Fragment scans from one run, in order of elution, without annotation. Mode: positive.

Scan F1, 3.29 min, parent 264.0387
90.9864 | 4% / 103.0102 | 4% / 120.0254 | 100% / 121.0294 | 5% / 121.0397 | 6% / 166.0084 | 35% / 167.0089 | 11% / 218.0506 | 6% / 221.9052 | 4% / 253.9522 | 7%

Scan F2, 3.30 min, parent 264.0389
120.0259 | 100% / 130.9839 | 11% / 146.9921 | 12% / 151.0765 | 15% / 166.0108 | 21% / 205.9902 | 13% / 208.9599 | 14% / 214.9281 | 12% / 220.8540 | 10% / 240.9527 | 10%

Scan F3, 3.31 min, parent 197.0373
125.0388 | 7% / 128.9877 | 6% / 141.0751 | 6% / 144.0182 | 5% / 152.9701 | 6% / 153.9977 | 7% / 158.0244 | 6% / 169.0567 | 13% / 192.8961 | 6% / 197.0380 | 100%

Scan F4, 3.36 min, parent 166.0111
84.9223 | 16% / 102.9212 | 19% / 119.9990 | 13% / 120.0264 | 100% / 143.9327 | 9% / 147.0303 | 9% / 148.9990 | 14% / 151.9953 | 10% / 152.9872 | 8% / 166.0127 | 18%

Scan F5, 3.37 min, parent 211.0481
84.9226 | 17% / 86.0574 | 20% / 138.0640 | 15% / 154.0071 | 27% / 166.0488 | 11% / 166.9865 | 13% / 168.9978 | 21% / 183.0637 | 26% / 192.9864 | 32% / 211.0460 | 100%

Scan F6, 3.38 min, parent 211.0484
86.0577 | 16% / 95.0073 | 6% / 98.0158 | 8% / 126.0755 | 4% / 154.0038 | 6% / 155.0802 | 5% / 168.9999 | 12% / 183.0689 | 5% / 192.9924 | 10% / 211.0493 | 100%

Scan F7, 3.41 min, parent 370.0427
86.0579 | 24% / 177.9790 | 60% / 183.0672 | 17% / 205.9644 | 81% / 229.0514 | 65% / 229.9647 | 10% / 273.0092 | 100% / 300.9951 | 72% / 302.0182 | 12% / 338.3475 | 10%

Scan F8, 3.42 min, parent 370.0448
86.0560 | 35% / 159.9770 | 11% / 177.9815 | 51% / 205.9623 | 32% / 211.0545 | 15% / 229.0511 | 88% / 273.0129 | 100% / 274.0132 | 14% / 300.9942 | 78% / 301.9978 | 27%

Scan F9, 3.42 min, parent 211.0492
86.0558 | 13% / 98.0139 | 18% / 110.0121 | 4% / 127.0291 | 4% / 138.0654 | 14% / 149.9287 | 4% / 154.0065 | 7% / 160.0099 | 4% / 166.9504 | 4% / 211.0480 | 100%

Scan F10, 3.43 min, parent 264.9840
127.0287 | 8% / 141.0045 | 11% / 158.9007 | 8% / 192.9994 | 10% / 214.9292 | 8% / 218.0350 | 9% / 226.9362 | 10% / 251.0299 | 11% / 261.9850 | 10% / 264.9844 | 100%

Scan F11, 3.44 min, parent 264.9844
110.0207 | 9% / 152.0805 | 11% / 167.0383 | 9% / 183.0710 | 9% / 207.9532 | 9% / 218.9162 | 13% / 221.9312 | 10% / 253.9381 | 14% / 259.9333 | 10% / 264.9832 | 100%

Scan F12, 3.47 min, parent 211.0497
84.9189 | 7% / 86.0517 | 11% / 97.9493 | 5% / 151.0180 | 5% / 153.0011 | 8% / 154.0065 | 8% / 169.0265 | 6% / 183.0674 | 12% / 186.8783 | 5% / 211.0495 | 100%

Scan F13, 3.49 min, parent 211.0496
84.9157 | 11% / 86.0563 | 20% / 98.0163 | 29% / 138.0668 | 22% / 150.9511 | 9% / 154.0103 | 12% / 163.9238 | 8% / 168.0059 | 8% / 183.0706 | 34% / 211.0504 | 100%

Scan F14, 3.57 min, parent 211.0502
86.0572 | 27% / 95.0454 | 6% / 97.9889 | 6% / 98.0151 | 5% / 114.0407 | 9% / 152.8847 | 7% / 154.0045 | 11% / 168.0076 | 5% / 183.0723 | 16% / 211.0496 | 100%

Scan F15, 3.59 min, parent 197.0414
120.8986 | 5% / 124.0572 | 4% / 133.9592 | 5% / 141.0805 | 7% / 145.9524 | 4% / 154.0056 | 12% / 156.8817 | 5% / 169.0594 | 13% / 170.9981 | 4% / 197.0414 | 100%

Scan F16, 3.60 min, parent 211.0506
98.0299 | 8% / 114.0379 | 13% / 122.0292 | 12% / 149.8493 | 7% / 154.0065 | 15% / 155.0919 | 9% / 172.9409 | 8% / 183.0686 | 8% / 198.0211 | 8% / 211.0484 | 100%

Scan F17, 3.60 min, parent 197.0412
124.0582 | 9% / 136.9909 | 9% / 148.9254 | 6% / 154.0022 | 28% / 157.9018 | 13% / 157.9519 | 11% / 163.0268 | 8% / 169.0612 | 19% / 175.9865 | 8% / 197.0416 | 100%

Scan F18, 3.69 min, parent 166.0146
84.9239 | 15% / 106.9833 | 10% / 119.0350 | 8% / 120.0289 | 100% / 124.0333 | 6% / 143.9476 | 8% / 153.0018 | 12%

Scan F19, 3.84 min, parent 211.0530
84.9241 | 14% / 98.0171 | 14% / 99.0413 | 7% / 114.0441 | 20% / 154.0070 | 13% / 156.0645 | 9% / 160.8560 | 9% / 164.9687 | 9% / 183.0699 | 12% / 211.0537 | 100%

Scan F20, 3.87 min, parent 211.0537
86.0594 | 18% / 98.0185 | 24% / 114.0425 | 12% / 138.0672 | 13% / 145.9189 | 7% / 150.9676 | 5% / 168.9284 | 7% / 183.0731 | 16% / 184.0851 | 6% / 211.0528 | 100%

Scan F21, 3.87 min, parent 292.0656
103.0118 | 7% / 107.0424 | 8% / 119.9850 | 6% / 120.0284 | 85% / 127.0588 | 13% / 166.0156 | 100% / 186.9963 | 6% / 287.7883 | 7% / 288.9498 | 6% / 292.0669 | 12%

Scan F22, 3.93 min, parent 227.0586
116.0032 | 9% / 117.9097 | 10% / 121.0205 | 9% / 122.9909 | 10% / 139.0289 | 11% / 142.0241 | 8% / 183.0015 | 10% / 197.0238 | 14% / 199.0557 | 9% / 227.0560 | 100%

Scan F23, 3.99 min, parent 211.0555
86.0589 | 15% / 98.0191 | 16% / 129.9253 | 5% / 138.0669 | 5% / 154.0070 | 7% / 168.1763 | 5% / 183.0764 | 10% / 194.0363 | 9% / 207.8855 | 7% / 211.0559 | 100%

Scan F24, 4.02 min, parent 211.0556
86.0579 | 14% / 98.0192 | 8% / 114.0449 | 5% / 138.0721 | 5% / 139.0731 | 5% / 154.0029 | 7% / 164.9391 | 5% / 166.0401 | 5% / 183.0724 | 5% / 211.0574 | 100%

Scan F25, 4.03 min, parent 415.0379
91.0167 | 8% / 107.0416 | 12% / 119.0348 | 100% / 120.0362 | 7% / 133.0117 | 5% / 135.0059 | 5% / 135.0231 | 14% / 214.9958 | 4% / 256.0268 | 3% / 269.0417 | 4%

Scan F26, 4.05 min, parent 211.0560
86.0601 | 10% / 98.0208 | 20% / 114.0440 | 6% / 154.0061 | 14% / 165.0607 | 8% / 173.0519 | 7% / 183.0728 | 8% / 186.8866 | 8% / 193.9023 | 7% / 211.0561 | 100%

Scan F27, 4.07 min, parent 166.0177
81.0375 | 10% / 84.9244 | 52% / 103.9716 | 9% / 120.0294 | 100% / 120.9289 | 11% / 121.0324 | 21% / 124.0215 | 9% / 124.0337 | 10% / 139.0625 | 12% / 149.0008 | 12%

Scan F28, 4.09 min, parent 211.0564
84.9253 | 6% / 86.0586 | 39% / 98.9472 | 6% / 114.0417 | 8% / 125.9282 | 5% / 138.0739 | 8% / 154.0093 | 5% / 183.0744 | 21% / 185.0611 | 7% / 211.0552 | 100%

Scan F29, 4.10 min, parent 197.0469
100.0320 | 5% / 124.0572 | 7% / 150.0005 | 5% / 154.0116 | 7% / 164.0250 | 7% / 169.0598 | 14% / 169.9819 | 8% / 189.9309 | 5% / 190.9180 | 6% / 197.0481 | 100%

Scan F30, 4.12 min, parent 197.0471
122.0444 | 7% / 124.0616 | 10% / 133.9102 | 10% / 138.9414 | 9% / 140.8647 | 9% / 143.8696 | 9% / 154.0068 | 16% / 169.0644 | 17% / 172.9065 | 7% / 197.0463 | 100%

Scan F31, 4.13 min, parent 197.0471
112.0655 | 8% / 122.0446 | 7% / 124.0652 | 19% / 127.0336 | 8% / 141.0807 | 7% / 154.0119 | 7% / 169.0678 | 20% / 180.0206 | 13% / 182.0084 | 10% / 197.0478 | 100%

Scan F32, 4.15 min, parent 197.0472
94.0251 | 6% / 98.0194 | 23% / 121.0560 | 6% / 140.0135 | 10% / 141.0819 | 11% / 151.0144 | 9% / 154.0098 | 17% / 169.0325 | 14% / 194.0197 | 10% / 197.0478 | 100%

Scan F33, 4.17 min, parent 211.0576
86.0627 | 40% / 98.0153 | 8% / 142.9396 | 7% / 152.0336 | 7% / 153.8363 | 7% / 154.0105 | 21% / 156.1046 | 7% / 168.0115 | 9% / 183.0785 | 8% / 211.0589 | 100%

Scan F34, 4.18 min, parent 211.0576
86.0621 | 9% / 98.0185 | 8% / 127.0309 | 3% / 138.0651 | 4% / 154.0122 | 7% / 182.9387 | 3% / 183.0767 | 10% / 194.0414 | 3% / 195.9876 | 6% / 211.0573 | 100%

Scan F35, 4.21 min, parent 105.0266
79.0241 | 13% / 98.9625 | 12% / 103.0135 | 20% / 105.0279 | 100%

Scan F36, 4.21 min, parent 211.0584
84.8743 | 5% / 86.0618 | 13% / 98.0196 | 7% / 99.0756 | 7% / 126.0852 | 9% / 129.9250 | 5% / 165.0741 | 5% / 178.9672 | 5% / 186.9994 | 9% / 211.0551 | 100%

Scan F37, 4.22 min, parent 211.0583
86.0627 | 17% / 98.0189 | 13% / 110.8659 | 4% / 115.0400 | 5% / 149.8705 | 4% / 154.0101 | 12% / 165.0731 | 4% / 166.9520 | 4% / 183.0709 | 5% / 211.0577 | 100%

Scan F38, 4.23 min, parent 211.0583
86.0602 | 11% / 97.0232 | 7% / 114.0439 | 20% / 125.9365 | 7% / 138.0701 | 25% / 149.0448 | 8% / 168.0655 | 9% / 183.0818 | 7% / 204.8958 | 8% / 211.0596 | 100%

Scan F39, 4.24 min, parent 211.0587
98.0201 | 5% / 121.0119 | 4% / 131.8770 | 5% / 138.0727 | 11% / 150.0024 | 4% / 183.0778 | 6% / 184.0782 | 8% / 191.8335 | 6% / 197.0002 | 5% / 211.0580 | 100%

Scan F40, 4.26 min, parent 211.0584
86.0656 | 15% / 90.8644 | 4% / 98.0183 | 21% / 99.0494 | 5% / 105.0270 | 4% / 114.0447 | 4% / 154.0091 | 5% / 155.0946 | 4% / 183.0724 | 13% / 211.0578 | 100%

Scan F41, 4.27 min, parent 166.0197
84.9253 | 52% / 120.0312 | 100% / 121.0097 | 9% / 121.0365 | 7% / 124.0379 | 10% / 125.9361 | 18% / 139.0668 | 18% / 148.1417 | 5% / 161.9426 | 7% / 166.0173 | 19%

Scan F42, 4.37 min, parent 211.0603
98.0224 | 9% / 104.9834 | 6% / 114.0441 | 16% / 125.9343 | 8% / 138.0731 | 18% / 155.0938 | 6% / 161.9440 | 7% / 183.0774 | 15% / 185.8940 | 7% / 211.0585 | 100%

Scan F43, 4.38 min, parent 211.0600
86.0620 | 10% / 127.0407 | 7% / 138.0677 | 6% / 152.8879 | 5% / 152.9722 | 5% / 157.9494 | 6% / 183.0733 | 15% / 189.0070 | 8% / 206.9806 | 8% / 211.0616 | 100%

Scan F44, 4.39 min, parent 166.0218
84.9246 | 10% / 118.0165 | 11% / 119.0277 | 18% / 120.0328 | 100% / 121.9788 | 16% / 137.0545 | 13% / 139.0685 | 12% / 143.9330 | 5% / 166.0230 | 6%

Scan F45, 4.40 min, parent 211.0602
86.0632 | 14% / 98.0210 | 15% / 114.0432 | 5% / 115.9119 | 5% / 154.0121 | 6% / 168.9022 | 5% / 175.0246 | 5% / 182.9875 | 8% / 183.0741 | 6% / 211.0612 | 100%

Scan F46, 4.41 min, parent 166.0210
84.9270 | 27% / 120.0344 | 100% / 121.0332 | 10% / 122.0045 | 17% / 124.0392 | 9% / 125.0227 | 12% / 125.9408 | 7% / 130.9618 | 12% / 139.0639 | 8% / 143.9329 | 11%

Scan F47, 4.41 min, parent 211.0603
86.0633 | 17% / 98.0205 | 11% / 114.0443 | 12% / 122.9947 | 5% / 131.8745 | 5% / 148.8417 | 5% / 153.0018 | 6% / 183.0894 | 8% / 188.8422 | 6% / 211.0606 | 100%

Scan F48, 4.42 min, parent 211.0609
86.0640 | 9% / 98.0203 | 8% / 114.0466 | 4% / 137.0166 | 4% / 138.0717 | 10% / 145.9044 | 4% / 151.0260 | 4% / 153.9819 | 4% / 166.9535 | 4% / 211.0615 | 100%

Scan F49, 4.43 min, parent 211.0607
86.0583 | 11% / 98.0228 | 26% / 114.0489 | 12% / 127.0369 | 8% / 138.0741 | 33% / 154.0128 | 17% / 161.9438 | 10% / 166.0566 | 6% / 209.0464 | 8% / 211.0614 | 100%

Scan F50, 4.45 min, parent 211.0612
86.0625 | 29% / 87.0646 | 5% / 110.0248 | 7% / 114.0468 | 7% / 125.9319 | 7% / 151.0414 | 5% / 154.0116 | 5% / 169.8677 | 6% / 183.0764 | 7% / 211.0607 | 100%

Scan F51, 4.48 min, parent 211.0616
86.0646 | 14% / 100.0325 | 6% / 110.0550 | 8% / 114.0500 | 6% / 127.0397 | 12% / 138.0749 | 5% / 154.0098 | 28% / 160.9469 | 7% / 183.0760 | 19% / 211.0620 | 100%

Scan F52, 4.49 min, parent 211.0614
86.0635 | 19% / 98.0216 | 7% / 143.9396 | 5% / 183.0753 | 19% / 183.8792 | 7% / 193.0970 | 6% / 194.0098 | 6% / 194.0265 | 5% / 200.8829 | 5% / 211.0615 | 100%

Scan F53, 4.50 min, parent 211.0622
86.0620 | 21% / 114.0461 | 13% / 130.8611 | 5% / 131.8781 | 6% / 138.0633 | 5% / 139.0547 | 4% / 150.8835 | 4% / 183.0722 | 15% / 195.9973 | 4% / 211.0632 | 100%

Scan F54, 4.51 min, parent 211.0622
86.0626 | 9% / 138.0719 | 6% / 150.0191 | 3% / 154.0105 | 11% / 169.9086 | 3% / 183.0771 | 12% / 186.9141 | 3% / 194.9177 | 3% / 205.9562 | 4% / 211.0623 | 100%

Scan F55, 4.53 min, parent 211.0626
86.0623 | 12% / 98.0212 | 14% / 114.0457 | 3% / 138.0783 | 5% / 154.0168 | 13% / 178.0200 | 3% / 183.0825 | 8% / 185.9990 | 4% / 200.9193 | 5% / 211.0623 | 100%

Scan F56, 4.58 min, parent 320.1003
84.9272 | 13% / 120.0350 | 99% / 166.0234 | 100% / 234.9348 | 9% / 252.9534 | 8% / 258.9142 | 9% / 262.8522 | 10% / 270.9420 | 9% / 275.8676 | 9% / 297.2902 | 9%

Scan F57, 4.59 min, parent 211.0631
86.0645 | 13% / 98.0284 | 7% / 100.9537 | 8% / 114.0426 | 8% / 139.0715 | 6% / 152.0394 | 10% / 154.0217 | 3% / 183.0718 | 5% / 185.0403 | 4% / 211.0640 | 100%

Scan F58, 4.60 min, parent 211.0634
86.0650 | 14% / 98.0191 | 8% / 114.0530 | 6% / 120.9349 | 6% / 127.0324 | 6% / 154.0126 | 8% / 155.0962 | 10% / 183.0789 | 13% / 197.9193 | 6% / 211.0629 | 100%

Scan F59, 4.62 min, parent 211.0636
86.0633 | 27% / 114.0301 | 6% / 118.0193 | 7% / 138.0782 | 9% / 140.0888 | 4% / 152.0169 | 5% / 155.0929 | 4% / 188.8906 | 5% / 209.0415 | 4% / 211.0647 | 100%

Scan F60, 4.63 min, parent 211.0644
86.0637 | 11% / 113.0154 | 5% / 119.0125 | 6% / 138.0759 | 23% / 154.0127 | 22% / 171.9695 | 11% / 183.0814 | 16% / 184.0854 | 10% / 201.7852 | 10% / 211.0624 | 100%

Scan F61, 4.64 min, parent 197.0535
98.0322 | 6% / 124.0721 | 11% / 133.9236 | 5% / 141.0916 | 13% / 151.9245 | 4% / 154.0129 | 9% / 169.0677 | 8% / 178.0537 | 4% / 191.9392 | 8% / 197.0548 | 100%

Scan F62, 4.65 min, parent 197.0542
74.9032 | 7% / 88.8969 | 8% / 125.9153 | 9% / 136.0359 | 7% / 155.0255 | 6% / 169.0670 | 11% / 171.9090 | 6% / 174.9076 | 20% / 190.8896 | 6% / 197.0545 | 100%

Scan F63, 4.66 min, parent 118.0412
76.9083 | 5% / 94.9095 | 7% / 118.0401 | 100%

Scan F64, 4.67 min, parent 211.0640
84.9271 | 6% / 86.0637 | 21% / 87.0658 | 8% / 135.0387 | 6% / 154.0182 | 25% / 155.1007 | 18% / 164.9261 | 6% / 183.0787 | 25% / 198.9662 | 6% / 211.0646 | 100%

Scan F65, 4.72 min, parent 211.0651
86.0644 | 13% / 114.0474 | 6% / 139.0774 | 6% / 141.9967 | 6% / 149.8795 | 10% / 153.0125 | 6% / 154.0109 | 6% / 155.0951 | 15% / 204.8724 | 7% / 211.0660 | 100%

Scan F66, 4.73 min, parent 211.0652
86.0655 | 14% / 86.9397 | 3% / 98.0295 | 3% / 115.0512 | 3% / 131.8762 | 4% / 151.0359 | 3% / 183.0785 | 11% / 183.9106 | 3% / 186.9690 | 3% / 211.0652 | 100%

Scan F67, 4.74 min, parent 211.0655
86.0639 | 28% / 98.0246 | 24% / 128.9919 | 5% / 147.8867 | 6% / 151.0295 | 5% / 153.9910 | 7% / 166.0599 | 6% / 183.0843 | 5% / 188.9339 | 6% / 211.0654 | 100%

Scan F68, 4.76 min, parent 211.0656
86.0648 | 26% / 98.0243 | 17% / 140.0498 | 5% / 154.0050 | 4% / 166.9433 | 4% / 169.8908 | 4% / 183.0793 | 4% / 186.9433 | 4% / 199.0038 | 4% / 211.0655 | 100%

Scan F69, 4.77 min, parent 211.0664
76.8813 | 5% / 86.0631 | 6% / 98.0206 | 4% / 110.0180 | 4% / 138.0753 | 15% / 150.0121 | 4% / 166.9643 | 4% / 180.9425 | 4% / 187.0075 | 6% / 211.0650 | 100%

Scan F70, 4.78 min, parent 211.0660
86.0611 | 7% / 98.0280 | 4% / 117.0282 | 6% / 127.0372 | 4% / 139.0660 | 4% / 154.0185 | 5% / 155.0946 | 6% / 183.0803 | 15% / 205.9445 | 4% / 211.0656 | 100%

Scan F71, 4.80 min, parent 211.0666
83.0584 | 13% / 85.0283 | 8% / 86.0659 | 34% / 123.0419 | 9% / 138.0728 | 9% / 143.9404 | 10% / 154.0130 | 20% / 183.0769 | 28% / 196.9315 | 8% / 211.0693 | 100%

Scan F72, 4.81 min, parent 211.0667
86.0643 | 15% / 98.0256 | 13% / 125.0264 | 8% / 138.0782 | 16% / 154.0185 | 16% / 168.0715 | 10% / 183.0821 | 7% / 188.9668 | 8% / 197.0323 | 8% / 211.0664 | 100%

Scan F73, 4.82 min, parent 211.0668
86.0294 | 8% / 86.0479 | 9% / 86.0637 | 10% / 98.0220 | 14% / 154.0186 | 14% / 169.0145 | 16% / 170.8901 | 10% / 183.0805 | 20% / 204.9058 | 11% / 211.0667 | 100%

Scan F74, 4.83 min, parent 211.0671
86.0650 | 15% / 98.0264 | 11% / 114.0508 | 7% / 123.0704 | 4% / 138.9896 | 4% / 145.0473 | 3% / 154.0164 | 7% / 168.0892 | 5% / 183.0801 | 5% / 211.0654 | 100%

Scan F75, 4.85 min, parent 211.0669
86.0659 | 20% / 98.0238 | 10% / 100.0391 | 7% / 130.0180 | 6% / 154.9790 | 11% / 155.0947 | 7% / 161.0472 | 6% / 170.9477 | 8% / 183.0870 | 11% / 211.0670 | 100%

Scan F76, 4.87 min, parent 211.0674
86.0658 | 18% / 92.9832 | 9% / 98.0252 | 27% / 99.0475 | 7% / 114.0459 | 7% / 125.9434 | 7% / 154.0230 | 11% / 197.0576 | 11% / 202.9216 | 7% / 211.0677 | 100%

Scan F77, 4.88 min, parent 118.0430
94.9098 | 13% / 103.0142 | 4% / 104.9780 | 5% / 118.0433 | 100%

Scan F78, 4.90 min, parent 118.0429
77.8939 | 8% / 93.9285 | 5% / 94.9056 | 9% / 118.0432 | 100%

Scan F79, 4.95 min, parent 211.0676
80.0204 | 5% / 86.0627 | 13% / 98.0254 | 10% / 114.0527 | 5% / 135.0639 | 4% / 155.1136 | 7% / 162.9434 | 6% / 167.8874 | 5% / 168.0156 | 4% / 211.0674 | 100%

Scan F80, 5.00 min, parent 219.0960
76.8998 | 11% / 94.8654 | 11% / 119.0450 | 14% / 126.9568 | 16% / 151.9235 | 10% / 153.8788 | 25% / 183.8582 | 10% / 195.0197 | 17% / 205.9368 | 11% / 219.0969 | 100%

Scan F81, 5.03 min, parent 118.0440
75.0165 | 9% / 76.9005 | 7% / 94.9060 | 5% / 105.9774 | 12% / 118.0445 | 100%

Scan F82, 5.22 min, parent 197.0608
125.9183 | 10% / 149.9075 | 10% / 153.0141 | 8% / 153.0544 | 12% / 154.0206 | 23% / 154.8875 | 7% / 169.0751 | 17% / 174.9196 | 13% / 180.0410 | 15% / 197.0602 | 100%

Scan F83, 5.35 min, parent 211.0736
86.0680 | 13% / 98.0302 | 12% / 114.0611 | 4% / 117.8728 | 4% / 135.0576 | 5% / 154.0197 | 6% / 155.0322 | 4% / 155.1021 | 5% / 195.2247 | 5% / 211.0742 | 100%

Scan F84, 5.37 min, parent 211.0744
86.0692 | 11% / 98.0233 | 13% / 114.0534 | 7% / 125.9426 | 8% / 138.0824 | 9% / 140.0957 | 6% / 168.0435 | 9% / 181.0019 | 7% / 183.0893 | 8% / 211.0741 | 100%

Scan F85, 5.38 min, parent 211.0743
82.0374 | 4% / 86.0670 | 14% / 98.0250 | 8% / 125.9366 | 7% / 138.0776 | 4% / 151.9263 | 6% / 154.0244 | 6% / 183.0825 | 9% / 200.9350 | 5% / 211.0747 | 100%

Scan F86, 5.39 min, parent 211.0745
82.0393 | 4% / 86.0682 | 20% / 109.0635 | 4% / 154.0214 | 6% / 166.0697 | 4% / 172.9525 | 4% / 176.0459 | 4% / 183.0898 | 11% / 195.9959 | 4% / 211.0739 | 100%

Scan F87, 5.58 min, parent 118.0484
96.9168 | 3% / 104.9021 | 5% / 118.0489 | 100%

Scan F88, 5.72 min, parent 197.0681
98.0280 | 10% / 124.0765 | 9% / 154.0263 | 8% / 154.9173 | 9% / 154.9996 | 17% / 155.0324 | 8% / 156.0451 | 7% / 173.0343 | 12% / 176.9659 | 8% / 197.0702 | 100%

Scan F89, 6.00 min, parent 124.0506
84.9223 | 9% / 106.0424 | 11% / 116.9411 | 5% / 124.0519 | 100%

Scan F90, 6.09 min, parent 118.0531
76.8992 | 9% / 96.9802 | 7% / 104.9109 | 4% / 112.9195 | 6% / 118.0528 | 100%

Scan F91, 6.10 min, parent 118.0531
75.9026 | 6% / 76.9101 | 8% / 94.9204 | 18% / 103.9904 | 10% / 112.9320 | 4% / 118.0499 | 100%

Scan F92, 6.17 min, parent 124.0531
83.0396 | 16% / 106.0389 | 16% / 107.0304 | 19% / 124.0521 | 100%

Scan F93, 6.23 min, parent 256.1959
111.0508 | 9% / 133.9388 | 8% / 161.9255 | 9% / 207.9608 | 10% / 231.8416 | 10% / 233.8422 | 24% / 246.8367 | 9% / 247.8529 | 8% / 251.8486 | 19% / 256.1937 | 100%

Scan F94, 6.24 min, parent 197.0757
98.0325 | 12% / 100.0499 | 8% / 102.9246 | 8% / 110.0269 | 10% / 124.0956 | 8% / 152.0808 | 10% / 154.0816 | 9% / 155.0766 | 8% / 170.0903 | 7% / 197.0744 | 100%

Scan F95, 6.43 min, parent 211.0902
86.0724 | 10% / 98.0408 | 9% / 100.0511 | 6% / 105.0184 | 6% / 132.9842 | 5% / 138.0814 | 7% / 150.0353 | 5% / 166.0802 | 5% / 183.1026 | 11% / 211.0910 | 100%

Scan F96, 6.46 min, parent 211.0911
86.0740 | 12% / 102.9360 | 5% / 114.0616 | 10% / 126.0945 | 6% / 140.9919 | 4% / 156.1168 | 4% / 183.1055 | 4% / 192.0541 | 4% / 194.0707 | 4% / 211.0896 | 100%

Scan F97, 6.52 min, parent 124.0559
84.9354 | 5% / 116.9457 | 9% / 119.9292 | 6% / 124.0556 | 100%

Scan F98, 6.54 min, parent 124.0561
79.0313 | 6% / 84.9376 | 8% / 102.9554 | 11% / 106.0479 | 19% / 115.9329 | 7% / 116.9428 | 5% / 124.0573 | 100%

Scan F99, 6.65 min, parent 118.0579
92.9247 | 5% / 94.9213 | 5% / 111.9313 | 5% / 118.0575 | 100%

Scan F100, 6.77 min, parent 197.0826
82.0476 | 9% / 120.9299 | 7% / 131.9191 | 6% / 133.9368 | 8% / 141.1081 | 7% / 149.9260 | 9% / 155.8867 | 7% / 155.9724 | 9% / 169.0938 | 20% / 197.0827 | 100%

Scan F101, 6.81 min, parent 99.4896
87.9839 | 12% / 96.9873 | 100% / 97.0527 | 11% / 99.4936 | 10%

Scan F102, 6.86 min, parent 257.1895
85.0834 | 16% / 97.0794 | 15% / 103.0520 | 27% / 117.0657 | 15% / 121.0716 | 10% / 233.8491 | 100% / 235.8427 | 19% / 251.8549 | 50% / 253.8496 | 15% / 257.1897 | 73%

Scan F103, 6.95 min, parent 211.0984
81.0523 | 10% / 86.0779 | 18% / 116.9453 | 6% / 185.1258 | 5% / 211.0990 | 100%

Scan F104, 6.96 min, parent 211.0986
82.0550 | 6% / 84.0636 | 7% / 86.0773 | 11% / 98.0371 | 15% / 114.0589 | 7% / 126.0640 | 6% / 138.1013 | 6% / 168.1025 | 5% / 183.0894 | 7% / 211.0988 | 100%

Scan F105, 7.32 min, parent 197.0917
100.0584 | 8% / 111.0225 | 6% / 154.0450 | 6% / 167.9426 | 7% / 169.1011 | 5% / 171.9404 | 9% / 174.9519 | 6% / 181.0991 | 7% / 197.0938 | 100%

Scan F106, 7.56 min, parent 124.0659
80.0446 | 5% / 81.0550 | 4% / 83.0444 | 4% / 84.9447 | 4% / 97.0587 | 3% / 106.0556 | 6% / 108.0266 | 5% / 115.9493 | 4% / 124.0652 | 100%

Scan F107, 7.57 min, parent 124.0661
83.0439 | 4% / 97.0636 | 6% / 106.0478 | 5% / 107.0435 | 4% / 108.0301 | 4% / 116.9449 | 4% / 124.0667 | 100%

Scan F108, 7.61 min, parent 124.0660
83.0452 | 3% / 109.0718 | 3% / 124.0662 | 100%

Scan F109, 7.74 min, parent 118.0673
76.9212 | 19% / 94.9210 | 5% / 95.0626 | 7% / 96.9172 | 8% / 112.9352 | 13% / 115.9486 | 7% / 118.0677 | 100%

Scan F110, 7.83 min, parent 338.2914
81.0590 | 9% / 86.0494 | 9% / 111.0961 | 11% / 128.0877 | 9% / 170.1274 | 8% / 254.2184 | 10% / 303.2610 | 12% / 304.2690 | 9% / 321.2630 | 23% / 338.2915 | 100%

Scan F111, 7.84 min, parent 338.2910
83.0726 | 27% / 85.0872 | 9% / 95.0687 | 17% / 97.0854 | 21% / 111.0993 | 10% / 114.0750 | 17% / 184.1408 | 14% / 303.2628 | 15% / 321.2675 | 40% / 338.2913 | 100%

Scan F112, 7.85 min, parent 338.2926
83.0739 | 15% / 97.0870 | 14% / 100.0598 | 9% / 114.0745 | 13% / 128.0891 | 11% / 142.0979 | 9% / 198.1556 | 9% / 303.2635 | 15% / 321.2701 | 28% / 338.2922 | 100%

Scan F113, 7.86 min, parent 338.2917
83.0712 | 18% / 95.0718 | 21% / 97.0855 | 20% / 114.0737 | 25% / 125.1169 | 18% / 128.0892 | 21% / 268.2250 | 22% / 303.2624 | 26% / 321.2742 | 33% / 338.2929 | 100%

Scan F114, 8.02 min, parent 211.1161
86.0829 | 26% / 87.0889 | 10% / 98.0443 | 15% / 115.0789 | 7% / 138.1131 | 9% / 140.1245 | 7% / 168.0539 | 9% / 169.0534 | 12% / 184.1263 | 8% / 211.1161 | 100%

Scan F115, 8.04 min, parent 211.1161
86.0843 | 19% / 98.0482 | 19% / 154.0342 | 7% / 168.0531 | 16% / 183.1301 | 6% / 185.0670 | 8% / 211.1144 | 100%

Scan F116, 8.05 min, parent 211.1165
86.0871 | 19% / 114.0780 | 16% / 138.1011 | 6% / 183.1080 | 5% / 183.1240 | 11% / 185.0947 | 6% / 185.2363 | 6% / 211.1161 | 100%

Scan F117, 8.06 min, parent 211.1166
86.0505 | 9% / 86.0837 | 26% / 98.0447 | 15% / 135.0965 | 7% / 138.1122 | 11% / 139.1091 | 8% / 154.0471 | 11% / 168.0537 | 13% / 183.1247 | 10% / 211.1173 | 100%

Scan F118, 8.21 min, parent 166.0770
120.0262 | 9% / 120.0679 | 58% / 122.0547 | 9% / 123.0514 | 10% / 124.0714 | 71% / 126.0549 | 10% / 131.0352 | 13% / 139.1032 | 15% / 148.0686 | 19% / 166.0773 | 100%

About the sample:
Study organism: Escherichia coli
Mass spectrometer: maXis 4G
Sample: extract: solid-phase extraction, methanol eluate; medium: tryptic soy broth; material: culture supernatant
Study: AMG Bloom Attack
